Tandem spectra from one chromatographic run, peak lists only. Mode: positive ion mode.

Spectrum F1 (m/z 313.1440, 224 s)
        mz  abundance
   91.0559        740
  121.0300         39
  149.0224        999
  205.0861        310
  239.0784         71
  271.9326         75
  296.1826         32
  296.2115         63
  313.1470        376

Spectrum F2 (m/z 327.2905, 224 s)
        mz  abundance
   59.0562         60
   59.0662         79
   69.0733         64
   83.0886         47
   88.1164        206
   89.1174         73
   98.9858        871
  100.1101        207
  102.1277         52
  128.9525         88
  146.0734         94
  151.0484         95
  152.0611        503
  153.0629         32
  153.0711        224
  155.0890         97
  168.0667        168
  174.9936        999
  197.0745         73
  215.0258        658
  220.8830        115
  226.0723        272
  228.0907         78
  229.1022         78
  233.0299        355
  250.9941        102
  251.0055        515
  251.0375        164
  291.1927        132
  309.2629         91
  309.2740        438
  310.2256        159

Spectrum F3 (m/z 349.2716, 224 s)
        mz  abundance
   98.9844          5
  149.0196         13
  174.9994          7
  223.1258         16
  247.9009         17
  254.9083          6
  296.9145         27
  314.9192         33
  331.9453         19
  349.2699        999

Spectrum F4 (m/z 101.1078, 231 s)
        mz  abundance
   55.0584         83
   56.0603        113
   56.0696         44
   59.0638        483
   60.0475         48
   84.0898        111
   84.1018         15
  101.1093        999

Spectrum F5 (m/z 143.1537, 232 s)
        mz  abundance
   55.0624         15
   58.0700         12
   59.0635        141
   60.0471         60
   84.0820        109
  101.1094        219
  102.0912        108
  125.1049         14
  143.1534        999

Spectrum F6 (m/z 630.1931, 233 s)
        mz  abundance
   73.0500         60
  149.0418         49
  207.0335        115
  223.0643        320
  224.0650        104
  225.0598        213
  266.9999         98
  267.9952         82
  268.9885        140
  281.0508        284
  282.0699         50
  283.0480         98
  283.0616         50
  297.0859         86
  298.0769        103
  341.0067        147
  342.0098        110
  343.0162         55
  355.0692        590
  356.0759        501
  357.0642        753
  371.1007        433
  372.1016        531
  373.0984        999
  391.1108         79
  431.0959        123
  445.1239         42
  447.1189        271
  447.1416         53
  519.0110         68
  531.2531         69
  595.1426        291
  595.4413         97
  613.1497        123
  613.3608         99
  630.1868        438

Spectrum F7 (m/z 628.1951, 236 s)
        mz  abundance
   73.0499         35
  171.0797         31
  207.0291         88
  223.0627        203
  241.0688         31
  266.9984        190
  281.0506        176
  297.0777         50
  341.0171        199
  355.0680        887
  371.0987        999
  389.1098         43
  429.0871        187
  445.1186        259
  517.2411         35
  593.1567        107
  611.1555         44
  611.3005         99
  611.4261         32
  611.4934         33
  628.1925        836

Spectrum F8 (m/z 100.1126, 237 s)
        mz  abundance
   53.0426         29
   55.0575        775
   83.0870        655
  100.1140        999

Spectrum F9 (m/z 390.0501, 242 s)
        mz  abundance
  161.1304         48
  201.1546        163
  263.2406        620
  311.2913        371
  341.3068        141
  348.9949        999
  349.0677        285
  349.3259         71
  355.2506        504
  355.2772        360
  373.1888        295
  373.3142        369
  373.3374         74

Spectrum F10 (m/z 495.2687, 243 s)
        mz  abundance
  301.1471         79
  413.2689        999
  495.2665        121

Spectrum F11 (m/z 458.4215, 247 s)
        mz  abundance
   88.0769         40
   88.1135        999
  458.4201        750

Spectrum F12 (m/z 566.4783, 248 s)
        mz  abundance
   88.1137        169
  369.3508        999
  479.3717         48
  566.4728        903

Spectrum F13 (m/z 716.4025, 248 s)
        mz  abundance
  119.0853        191
  285.1699         70
  411.2017         42
  431.2292        198
  497.1925         36
  539.2834         41
  563.2864        156
  565.3000        345
  617.1973         35
  620.4061         40
  656.4374         41
  699.3715        977
  699.5070         29
  716.3964        999

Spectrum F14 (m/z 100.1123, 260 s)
        mz  abundance
   53.0423         37
   55.0575        999
   59.0655         38
   83.0877        883
  100.1138        930

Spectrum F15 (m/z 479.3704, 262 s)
        mz  abundance
   88.0767         46
   88.1139        999
   89.1172        231
  372.0995         53
  419.3507         52
  443.3568         44
  444.3521         33
  461.3647         75

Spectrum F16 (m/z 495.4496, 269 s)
        mz  abundance
   59.0631        229
   59.0710         40
  224.0507         36
  225.0621         50
  288.0241         38
  301.1406        191
  376.2952        189
  413.2701        999
  436.3080        351
  436.3512         47
  437.2155         47
  439.1521         78
  478.4664         37
  495.4457        803

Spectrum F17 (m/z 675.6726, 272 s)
        mz  abundance
  184.0730        513
  185.0757        197
  186.0756         83
  303.3048         72
  321.3163        131
  338.3409        999
  616.1746        331
  657.5247         31
  675.6724        454

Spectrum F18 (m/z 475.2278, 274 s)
        mz  abundance
  147.0204         59
  335.1759         35
  362.0958         59
  363.1004         56
  417.1587         85
  418.1622        320
  419.1653        999
  475.2278        722

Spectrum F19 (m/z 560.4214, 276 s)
        mz  abundance
   88.1138        262
  361.2009         11
  414.2681          8
  473.3219         22
  525.4199         25
  560.4233        999

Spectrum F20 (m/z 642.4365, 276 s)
        mz  abundance
  105.0713         36
  119.0853        164
  239.2384         98
  357.2658         32
  385.2941        260
  457.1385         30
  487.3423        164
  505.3534        344
  512.1936         52
  513.1923         64
  568.2631         46
  569.2577         75
  625.3209        652
  625.4043        999
  642.4357        651

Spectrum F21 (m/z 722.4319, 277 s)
        mz  abundance
  101.1083         25
  102.1295        221
  509.1862         32
  565.2468         21
  621.3102        429
  722.4244        999

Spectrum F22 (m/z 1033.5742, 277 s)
        mz  abundance
  413.2647        437
  643.2907        903
 1033.5662        999

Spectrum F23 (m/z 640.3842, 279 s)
        mz  abundance
  223.0521         30
  280.1184         33
  336.1809         45
  337.1844         36
  454.1274         51
  455.1295         64
  510.1891        153
  511.1917        244
  566.2520         79
  567.2543        272
  622.3147         52
  623.3152        999

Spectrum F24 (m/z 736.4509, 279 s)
        mz  abundance
  116.1438        579
  184.0722         34
  621.3082         22
  623.3223         25
  736.4453        999

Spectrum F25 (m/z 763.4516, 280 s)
        mz  abundance
  143.1179        308
  143.1542        999
  616.1785         45
  621.3046         50
  643.2953        107
  703.3017        415
  721.3123         47
  722.2536         75
  763.4431        652

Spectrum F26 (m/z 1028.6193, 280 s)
        mz  abundance
  509.1845         45
  565.2476         77
  621.3099        999
  638.3366        306
 1028.6106        112

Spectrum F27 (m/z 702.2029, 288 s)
        mz  abundance
  147.0627         34
  184.0695         80
  207.0316         36
  223.0638        249
  235.1231         38
  267.0003        164
  281.0501        321
  297.0785        149
  315.0937         71
  341.0152        517
  355.0714        999
  369.2225        190
  371.0983        875
  429.0913        807
  445.1203        620
  453.3538        125
  453.3862         39
  467.3730        120
  517.2909        134
  601.4323         45
  640.2508         78
  642.2792        141
  643.2928        698
  644.2949        553
  651.1455         32
  667.1821        291
  667.4943         56
  667.5192         96
  684.5514         32
  685.1833         81
  685.4361         65
  685.5377         32

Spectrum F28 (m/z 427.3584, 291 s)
        mz  abundance
   88.1131         16
  137.0971         25
  145.0988         15
  149.0908         14
  149.1025         21
  151.0778         15
  163.1100         32
  165.0908        412
  175.1095         39
  177.0903         30
  179.1038         15
  189.0831         20
  189.1291         23
  191.1042         41
  201.1277         15
  203.1054         29
  203.1441         14
  205.1200         51
  219.1356         34
  231.1368         43
  233.1588         14
  247.1693         17
  275.1925         15
  275.2927         14
  289.2130         14
  289.2192         14
  345.2702         13
  359.2966         14
  371.2853         24
  399.3236         28
  409.3422         21
  409.3622         17
  410.3378        119
  410.3755         16
  410.4002         47
  427.3565        999

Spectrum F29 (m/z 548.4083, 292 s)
        mz  abundance
   88.1097         16
   95.0891          7
  119.0835          6
  130.0929          6
  149.0579          6
  155.0161          5
  376.3939        174
  377.1257         11
  380.8695          8
  382.8539         11
  394.4052        157
  397.2068         27
  419.3516          6
  449.2283         12
  465.2749          6
  471.2428         12
  474.3696         35
  475.4113          9
  485.8995         12
  495.4162          6
  504.8444          6
  513.3312          6
  513.4097         47
  513.4586         38
  530.3843          9
  530.4052         32
  530.4286         10
  531.2785        112
  531.4555         41
  548.4084        999

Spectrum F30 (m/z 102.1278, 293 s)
        mz  abundance
   58.0687        112
   60.0485        729
   60.0851        188
   74.0978         60
  102.1295        999

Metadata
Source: Homo sapiens
Clinical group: Sudden Infant Death Syndrome
Method: positive mode
Material: postmortem serum
Project: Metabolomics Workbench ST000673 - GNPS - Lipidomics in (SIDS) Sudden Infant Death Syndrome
